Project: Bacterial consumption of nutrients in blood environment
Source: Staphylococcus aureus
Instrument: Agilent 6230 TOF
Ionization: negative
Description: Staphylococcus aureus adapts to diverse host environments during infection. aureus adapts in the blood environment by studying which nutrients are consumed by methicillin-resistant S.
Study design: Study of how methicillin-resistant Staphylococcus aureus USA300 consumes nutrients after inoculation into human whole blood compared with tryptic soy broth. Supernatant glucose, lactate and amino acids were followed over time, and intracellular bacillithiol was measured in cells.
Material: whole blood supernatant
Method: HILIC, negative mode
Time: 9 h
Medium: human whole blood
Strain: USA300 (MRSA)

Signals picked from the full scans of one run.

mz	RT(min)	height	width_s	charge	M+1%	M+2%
654.340	1.52	2.6e4	5	-	-	-
525.260	1.52	2.5e4	6	-	-	-
381.082	1.52	2.3e4	4	-	-	-
261.028	1.52	2.0e4	7	-	-	-
237.045	1.52	1.9e4	6	-	-	-
382.096	1.52	1.9e4	8	-	-	-
224.022	1.52	1.8e4	13	-	-	-
158.950	1.52	1.7e4	26	-	-	-
362.067	1.52	1.6e4	6	-	-	-
668.347	1.52	1.4e4	4	-	-	-
399.091	1.52	1.3e4	4	-	-	-
522.217	1.52	1.3e4	4	-	-	-
300.042	1.52	1.3e4	18	-	-	-
472.234	1.52	1.3e4	5	-	-	-
602.893	1.52	1.2e4	6	-	-	-
262.061	1.52	1.1e4	4	-	-	-
748.944	1.52	1.1e4	5	-	-	-
388.073	1.52	1.0e4	7	-	-	-
868.898	1.52	1.0e4	4	-	-	-
458.219	1.52	1.0e4	7	-	-	-
284.044	1.52	8.9e3	4	-	-	-
498.909	1.52	8.8e3	8	-	-	-
332.064	1.52	8.7e3	7	-	-	-
418.113	1.52	7.5e3	6	-	-	-
242.015	1.54	3.1e4	7	-	-	-
700.868	1.54	2.4e4	8	-	-	-
1056.919	1.54	2.2e4	7	-	-	-
373.075	1.54	2.2e4	6	-	-	-
549.227	1.54	1.9e4	7	-	-	-
517.219	1.54	1.7e4	6	-	-	-
547.222	1.54	1.4e4	8	-	-	-
553.287	1.54	1.3e4	11	-	-	-
272.017	1.54	1.2e4	7	-	-	-
122.975	1.54	1.0e4	11	-	-	-
652.355	1.54	7.9e3	8	-	-	-
531.223	1.54	7.7e3	6	-	-	-
296.983	1.55	2.9e4	9	-	-	-
244.022	1.55	2.6e4	6	-	-	-
798.845	1.55	2.3e4	6	-	-	-
498.287	1.55	2.3e4	8	-	-	-
